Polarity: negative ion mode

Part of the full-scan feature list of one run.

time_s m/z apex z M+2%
1095 400.719 1.2e1 - -
1097 365.714 1.4e1 - -
1097 262.817 1.2e1 - -
1098 144.900 2.3e1 - -
1098 454.682 1.6e1 - -
1098 751.522 1.4e1 - -
1098 184.892 1.4e1 - -
1098 457.781 1.1e1 - -
1099 188.888 1.4e1 - -
1099 355.714 1.2e1 - -
1099 514.615 9.1e0 - -
1100 192.889 9.1e0 - -
1101 606.653 9.1e0 - -
1102 539.704 1.1e1 - -
1102 388.829 9.0e0 - -
1102 304.873 8.1e0 - -
1104 669.519 1.4e1 - -
1104 212.832 7.1e0 - -
1104 763.511 6.1e0 - -
1105 406.711 1.6e1 - -
1105 189.891 9.1e0 - -
1105 572.723 7.0e0 - -
1105 389.704 6.1e0 - -
1106 452.662 1.0e1 - -
1106 516.602 9.1e0 - -
1106 332.752 6.1e0 - -
1108 390.828 2.0e1 - -
1109 529.655 1.3e1 - -
1110 298.785 1.7e1 - -
1110 145.901 1.5e1 - -
1111 453.707 2.1e1 - -
1112 146.899 2.3e1 - -
1112 216.829 1.8e1 - -
1112 214.822 1.7e1 - -
1113 243.818 1.3e1 - -
1113 103.919 9.1e0 - -
1113 748.494 6.1e0 - -
1114 144.901 2.3e1 - -
1114 424.746 1.4e1 - -
1114 665.561 1.0e1 - -
